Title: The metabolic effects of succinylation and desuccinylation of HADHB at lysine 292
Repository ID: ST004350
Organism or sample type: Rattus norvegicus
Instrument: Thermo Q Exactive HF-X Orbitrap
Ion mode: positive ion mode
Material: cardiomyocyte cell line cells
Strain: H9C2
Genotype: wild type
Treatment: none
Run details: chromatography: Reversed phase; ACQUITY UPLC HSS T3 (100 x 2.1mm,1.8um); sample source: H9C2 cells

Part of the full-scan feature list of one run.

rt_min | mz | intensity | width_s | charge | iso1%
8.77 | 344.2624 | 5.7e6 | 8 | - | -
8.77 | 240.0278 | 5.3e6 | 4 | - | -
8.77 | 242.2841 | 5.2e6 | 6 | - | -
8.77 | 110.0290 | 5.1e6 | 10 | - | -
8.77 | 778.5694 | 4.6e6 | 8 | - | -
8.77 | 209.0131 | 4.6e6 | 2 | - | -
8.77 | 522.3556 | 4.5e6 | 4 | - | -
8.77 | 99.5317 | 4.4e6 | 4 | - | -
8.77 | 157.9747 | 4.4e6 | 4 | - | -
8.77 | 115.9644 | 4.3e6 | 4 | - | -
8.77 | 402.7664 | 4.2e6 | 3 | - | -
8.77 | 237.9445 | 4.2e6 | 16 | - | -
8.77 | 82.0229 | 4.2e6 | 3 | - | -
8.77 | 158.9726 | 4.1e6 | 3 | - | -
8.77 | 270.3149 | 4.0e6 | 7 | - | -
8.77 | 278.9711 | 3.8e6 | 11 | - | -
8.77 | 412.7778 | 3.7e6 | 2 | - | -
8.77 | 399.2657 | 3.6e6 | 4 | - | -
8.77 | 406.7475 | 3.6e6 | 4 | - | -
8.77 | 100.5104 | 3.5e6 | 3 | - | -
8.77 | 205.0171 | 3.5e6 | 5 | - | -
8.77 | 239.1059 | 3.4e6 | 5 | - | -
8.77 | 722.5069 | 3.4e6 | 8 | - | -
8.77 | 398.7620 | 3.3e6 | 3 | - | -
8.77 | 464.3146 | 3.3e6 | 6 | - | -
8.77 | 103.0320 | 3.3e6 | 4 | - | -
8.77 | 241.0501 | 3.3e6 | 4 | - | -
8.77 | 241.0260 | 3.0e6 | 4 | - | -
8.77 | 410.7618 | 2.7e6 | 2 | - | -
8.77 | 159.9703 | 2.7e6 | 4 | - | -
8.77 | 172.9753 | 2.6e6 | 4 | - | -
8.77 | 381.7417 | 2.5e6 | 3 | - | -
8.77 | 393.2612 | 2.4e6 | 4 | - | -
8.77 | 284.2952 | 2.4e6 | 12 | - | -
8.77 | 98.9618 | 2.3e6 | 5 | - | -
8.77 | 154.9783 | 2.3e6 | 8 | - | -
8.77 | 143.9809 | 2.2e6 | 4 | - | -
8.77 | 690.5533 | 2.2e6 | 4 | - | -
8.77 | 431.7552 | 2.2e6 | 4 | - | -
8.77 | 433.3353 | 2.2e6 | 4 | - | -
8.77 | 146.9806 | 2.1e6 | 9 | - | -
8.77 | 358.2774 | 2.1e6 | 9 | - | -
8.77 | 421.7696 | 2.1e6 | 6 | - | -
8.77 | 748.5941 | 2.0e6 | 7 | - | -
8.77 | 351.3232 | 1.9e6 | 7 | - | -
8.77 | 389.7265 | 1.8e6 | 4 | - | -
8.77 | 330.3370 | 1.8e6 | 6 | - | -
8.77 | 407.3867 | 1.8e6 | 4 | - | -
8.77 | 78.1758 | 1.3e6 | 5 | - | -
8.77 | 97.5342 | 1.3e6 | 10 | - | -
8.77 | 84.5105 | 1.2e6 | 5 | - | -
8.79 | 746.5611 | 1.0e7 | 7 | 1 | 48
8.79 | 731.6101 | 8.8e6 | 8 | - | -
8.79 | 748.5254 | 7.3e6 | 7 | 1 | 54
8.79 | 407.7555 | 6.6e6 | 6 | 2 | 44
8.79 | 478.3288 | 6.2e6 | 5 | - | -
8.79 | 701.5617 | 4.9e6 | 7 | - | -
8.79 | 393.7386 | 4.8e6 | 4 | - | -
8.79 | 776.5529 | 4.3e6 | 7 | - | -
8.79 | 730.5326 | 4.2e6 | 6 | - | -
8.79 | 717.5926 | 3.4e6 | 4 | - | -
8.79 | 702.5510 | 3.2e6 | 8 | - | -
8.79 | 385.7526 | 3.1e6 | 4 | - | -
8.79 | 343.2858 | 3.0e6 | 5 | - | -
8.79 | 438.2983 | 2.9e6 | 6 | - | -
8.79 | 134.5298 | 2.7e6 | 3 | - | -
8.79 | 289.1386 | 2.6e6 | 4 | - | -
8.79 | 274.0918 | 2.4e6 | 4 | - | -
8.79 | 160.9837 | 2.4e6 | 8 | - | -
8.79 | 338.3419 | 1.9e6 | 17 | - | -
8.79 | 171.5182 | 1.8e6 | 7 | - | -
8.79 | 195.0205 | 1.8e6 | 5 | - | -
8.79 | 160.0105 | 1.7e6 | 11 | - | -
8.79 | 94.0491 | 1.6e6 | 11 | - | -
8.79 | 764.5461 | 1.5e6 | 7 | - | -
8.79 | 528.3089 | 1.5e6 | 8 | - | -
8.79 | 813.6924 | 1.4e6 | 7 | - | -
8.79 | 95.0608 | 1.4e6 | 16 | - | -
8.79 | 445.4075 | 1.4e6 | 4 | - | -
8.80 | 146.1655 | 4.7e6 | 19 | - | -
8.80 | 496.3414 | 2.8e6 | 8 | - | -
8.80 | 252.0192 | 2.8e6 | 11 | - | -
8.80 | 419.7525 | 1.7e6 | 4 | - | -
8.80 | 148.0605 | 1.6e6 | 22 | - | -
8.80 | 106.0502 | 1.2e6 | 8 | - | -
8.80 | 171.0763 | 1.1e6 | 8 | - | -
8.81 | 84.0448 | 7.5e6 | 37 | - | -
8.81 | 524.2997 | 5.7e6 | 8 | - | -
8.81 | 413.7815 | 2.2e6 | 8 | - | -
8.81 | 731.5455 | 1.3e6 | 7 | - | -
8.82 | 90.0555 | 1.0e7 | 18 | - | -
8.82 | 137.0462 | 4.3e6 | 17 | - | -
8.82 | 208.9910 | 2.6e6 | 20 | - | -
8.82 | 480.3075 | 2.1e6 | 8 | - | -
8.82 | 421.2656 | 1.7e6 | 3 | - | -
8.82 | 348.0704 | 1.5e6 | 19 | - | -
8.84 | 369.3525 | 9.1e6 | 13 | - | -
8.84 | 204.9949 | 7.4e6 | 16 | - | -
8.84 | 130.4922 | 6.4e6 | 44 | - | -
8.84 | 166.0861 | 5.4e6 | 20 | - | -
8.84 | 115.0160 | 4.5e6 | 7 | - | -
8.84 | 150.0051 | 2.3e6 | 21 | - | -
8.84 | 93.5042 | 2.0e6 | 8 | - | -
8.84 | 102.5096 | 1.7e6 | 8 | - | -
8.84 | 379.3044 | 1.0e6 | 6 | - | -
8.85 | 206.9915 | 3.7e6 | 12 | - | -
8.85 | 150.5054 | 3.4e6 | 18 | - | -
8.85 | 120.0808 | 2.9e6 | 21 | - | -
8.85 | 115.0868 | 1.9e6 | 25 | - | -
8.85 | 149.5055 | 1.7e6 | 25 | - | -
8.85 | 137.0374 | 1.4e6 | 21 | - | -
8.85 | 133.1057 | 1.1e6 | 5 | - | -
8.85 | 142.1227 | 8.9e5 | 5 | - | -
8.85 | 335.2790 | 8.5e5 | 7 | - | -
8.86 | 147.0307 | 3.8e6 | 32 | - | -
8.86 | 218.9845 | 2.6e6 | 40 | - | -
8.86 | 83.0642 | 1.8e6 | 11 | - | -
8.87 | 227.1258 | 3.1e6 | 29 | - | -
8.87 | 370.3543 | 3.0e6 | 13 | - | -
8.87 | 194.1177 | 1.8e6 | 25 | - | -
8.87 | 124.0589 | 8.7e5 | 8 | - | -
8.89 | 591.9812 | 5.3e6 | 19 | - | -
8.89 | 307.5104 | 2.0e6 | 18 | - | -
8.89 | 217.9796 | 1.5e6 | 8 | - | -
8.90 | 205.0861 | 1.1e6 | 7 | - | -
8.90 | 205.0565 | 1.0e6 | 6 | - | -
8.91 | 140.0110 | 1.1e7 | 25 | - | -
8.91 | 80.0501 | 9.0e6 | 45 | - | -
8.91 | 186.1180 | 1.3e6 | 7 | - | -
8.92 | 116.5243 | 4.9e6 | 40 | - | -
8.92 | 793.5546 | 3.1e6 | 5 | - | -
8.92 | 193.0062 | 2.2e6 | 27 | - | -
8.92 | 549.9664 | 1.6e6 | 7 | - | -
8.92 | 684.1981 | 1.2e6 | 7 | - | -
8.94 | 110.0133 | 4.3e6 | 6 | - | -
8.96 | 165.9829 | 4.8e6 | 34 | - | -
8.96 | 143.1071 | 9.6e5 | 10 | - | -
8.97 | 181.9780 | 3.0e6 | 44 | - | -
8.97 | 215.9811 | 2.8e6 | 32 | - | -
8.99 | 110.0349 | 2.0e6 | 9 | - | -
8.99 | 355.0705 | 9.2e5 | 5 | - | -
9.00 | 621.4397 | 1.8e6 | 6 | - | -
9.00 | 709.9356 | 1.5e6 | 13 | - | -
9.00 | 241.0018 | 1.3e6 | 11 | - | -
9.01 | 102.1153 | 3.2e6 | 22 | - | -
9.01 | 202.0159 | 2.5e6 | 30 | - | -
9.01 | 199.9754 | 2.4e6 | 22 | - | -
9.01 | 110.0041 | 1.0e6 | 13 | - | -
9.02 | 130.1593 | 9.5e5 | 27 | - | -
9.04 | 213.9827 | 8.0e6 | 29 | - | -
9.04 | 97.5147 | 7.2e6 | 34 | - | -
9.04 | 90.0089 | 7.0e6 | 30 | - | -
9.04 | 137.5298 | 3.2e6 | 33 | - | -
9.04 | 120.9666 | 8.3e5 | 10 | - | -
9.05 | 146.0195 | 7.0e6 | 45 | - | -
9.05 | 206.0404 | 4.9e6 | 50 | - | -
9.05 | 125.5297 | 2.4e6 | 35 | - | -
9.05 | 235.9587 | 2.0e6 | 25 | - | -
9.05 | 364.9823 | 1.3e6 | 13 | - | -
9.05 | 201.9860 | 1.1e6 | 21 | - | -
9.06 | 138.4950 | 7.8e6 | 20 | - | -
9.06 | 88.5096 | 7.5e6 | 33 | - | -
9.06 | 296.9259 | 5.4e6 | 27 | 1 | 24
9.06 | 119.5232 | 3.1e6 | 22 | - | -
9.06 | 119.0254 | 1.7e6 | 28 | - | -
9.06 | 160.0104 | 1.2e6 | 16 | - | -
9.06 | 96.9614 | 1.1e6 | 22 | - | -
9.06 | 141.0141 | 1.1e6 | 13 | - | -
9.06 | 440.0869 | 1.0e6 | 14 | - | -
9.06 | 225.0311 | 8.9e5 | 17 | - | -
9.06 | 129.0548 | 8.7e5 | 4 | - | -
9.07 | 150.0565 | 3.2e6 | 26 | - | -
9.07 | 549.9665 | 1.6e6 | 5 | - | -
9.07 | 171.9928 | 1.3e6 | 20 | - | -
9.07 | 117.0744 | 1.0e6 | 32 | - | -
9.07 | 132.0654 | 8.5e5 | 15 | - | -
9.09 | 370.9626 | 3.7e6 | 22 | - | -
9.09 | 190.0497 | 2.7e6 | 55 | - | -
9.09 | 277.9706 | 1.2e6 | 31 | - | -
9.09 | 270.9333 | 1.1e6 | 28 | - | -
9.09 | 357.9314 | 1.1e6 | 25 | - | -
9.09 | 621.1904 | 1.0e6 | 5 | - | -
9.10 | 169.9770 | 8.6e6 | 38 | - | -
9.10 | 145.0350 | 5.7e6 | 32 | - | -
9.10 | 114.5255 | 3.2e6 | 29 | - | -
9.10 | 329.9350 | 2.4e6 | 28 | - | -
9.10 | 332.9339 | 2.1e6 | 26 | - | -
9.10 | 188.0491 | 1.6e6 | 29 | - | -
9.10 | 138.9966 | 1.1e6 | 10 | - | -
9.10 | 186.1181 | 9.5e5 | 8 | - | -
9.11 | 172.9563 | 8.3e6 | 42 | - | -
9.11 | 99.0144 | 6.6e6 | 30 | - | -
9.11 | 110.0278 | 5.6e6 | 22 | - | -
9.11 | 197.0175 | 2.3e6 | 21 | - | -
9.11 | 187.0166 | 1.8e6 | 23 | - | -
9.11 | 200.7655 | 1.8e6 | 7 | - | -
9.11 | 334.8827 | 1.1e6 | 9 | - | -
9.11 | 98.9808 | 9.6e5 | 6 | - | -
9.11 | 95.0608 | 9.1e5 | 10 | - | -
9.12 | 238.0275 | 7.4e6 | 35 | 1 | 12
9.12 | 364.4798 | 4.1e6 | 23 | - | -
9.12 | 194.0215 | 1.8e6 | 17 | - | -
9.14 | 139.4968 | 2.4e6 | 37 | - | -
9.14 | 208.0696 | 2.1e6 | 30 | - | -
9.14 | 294.9775 | 2.1e6 | 40 | - | -
9.14 | 201.0883 | 1.1e6 | 4 | - | -
9.14 | 284.9713 | 9.1e5 | 5 | - | -
9.15 | 155.9939 | 8.4e6 | 29 | - | -
9.15 | 153.0110 | 8.3e6 | 40 | - | -
9.15 | 236.9568 | 2.7e6 | 46 | - | -
9.15 | 137.9879 | 1.6e6 | 36 | - | -
9.15 | 684.1981 | 1.2e6 | 10 | - | -
9.15 | 238.9526 | 1.1e6 | 24 | - | -
9.15 | 163.1411 | 1.1e6 | 13 | - | -
9.15 | 251.0472 | 1.0e6 | 8 | - | -
9.16 | 87.0446 | 6.6e6 | 23 | - | -
9.19 | 111.5226 | 4.6e6 | 50 | - | -
9.19 | 167.9983 | 4.0e6 | 47 | - | -
9.19 | 77.9993 | 3.1e6 | 27 | - | -
9.19 | 174.9533 | 2.5e6 | 33 | - | -
9.19 | 108.0155 | 9.2e5 | 18 | - | -
9.19 | 129.5430 | 9.2e5 | 8 | - | -
9.19 | 139.0750 | 9.0e5 | 7 | - | -
9.20 | 210.0089 | 4.4e6 | 59 | - | -
9.20 | 83.0634 | 1.6e6 | 10 | - | -
9.20 | 197.0217 | 1.6e6 | 35 | - | -
9.20 | 98.5157 | 1.5e6 | 6 | - | -
9.20 | 126.5347 | 1.3e6 | 23 | - | -
9.20 | 99.0104 | 1.2e6 | 10 | - | -
9.20 | 140.5226 | 1.0e6 | 6 | - | -
9.20 | 132.5363 | 9.9e5 | 9 | - | -
9.20 | 82.0227 | 9.8e5 | 7 | - | -
9.21 | 215.0113 | 8.8e6 | 36 | - | -
9.21 | 252.9669 | 1.3e6 | 27 | - | -
9.21 | 163.1243 | 9.5e5 | 19 | - | -
9.21 | 142.0263 | 8.9e5 | 41 | - | -
9.22 | 110.0122 | 3.7e6 | 25 | - | -
9.22 | 232.9612 | 1.7e6 | 28 | - | -
9.22 | 107.5176 | 1.4e6 | 20 | - | -
9.22 | 233.9597 | 1.2e6 | 29 | - | -
9.24 | 110.0135 | 2.4e6 | 5 | - | -
9.24 | 166.0227 | 1.1e6 | 13 | - | -
9.24 | 281.0213 | 1.0e6 | 22 | - | -
9.24 | 228.1956 | 9.5e5 | 12 | - | -
9.24 | 119.0857 | 9.2e5 | 8 | - | -
9.25 | 185.0500 | 2.0e6 | 28 | - | -
9.25 | 129.4916 | 9.8e5 | 9 | - | -
9.25 | 685.1982 | 9.0e5 | 16 | - | -
9.27 | 105.5203 | 3.7e6 | 31 | - | -
9.27 | 684.1981 | 1.2e6 | 11 | - | -
9.29 | 143.0399 | 2.5e6 | 23 | - | -
9.29 | 141.0141 | 1.2e6 | 28 | - | -
9.29 | 127.0340 | 9.8e5 | 44 | - | -
9.29 | 136.9403 | 9.5e5 | 4 | - | -
9.29 | 307.0828 | 9.5e5 | 14 | - | -
9.29 | 137.0375 | 8.7e5 | 6 | - | -
9.30 | 239.0113 | 1.0e6 | 30 | - | -
9.31 | 115.5221 | 2.6e6 | 20 | - | -
9.31 | 408.9181 | 8.5e5 | 4 | - | -
9.32 | 129.9922 | 9.8e5 | 9 | - | -
9.34 | 227.0600 | 3.2e6 | 25 | - | -
9.36 | 165.9943 | 3.2e6 | 32 | - | -
9.39 | 82.0229 | 9.6e5 | 17 | - | -
9.40 | 84.0812 | 1.0e7 | 43 | - | -
9.40 | 120.9664 | 8.9e5 | 26 | - | -
9.41 | 86.0605 | 3.1e6 | 41 | - | -
9.44 | 150.0200 | 8.9e5 | 19 | - | -
9.46 | 110.0113 | 1.7e6 | 4 | - | -
9.46 | 205.0078 | 9.5e5 | 32 | - | -
9.46 | 91.0279 | 8.9e5 | 23 | - | -
9.49 | 75.0640 | 5.3e6 | 51 | - | -
9.50 | 90.0089 | 2.7e6 | 11 | - | -
9.51 | 97.5147 | 3.4e6 | 13 | - | -
9.61 | 80.0500 | 8.4e6 | 20 | - | -
9.64 | 85.0765 | 1.2e6 | 7 | - | -
9.69 | 84.0812 | 1.1e7 | 3 | - | -
9.70 | 197.0169 | 1.1e6 | 7 | - | -
9.85 | 123.0920 | 1.2e6 | 5 | - | -
9.91 | 80.0500 | 8.5e6 | 7 | - | -
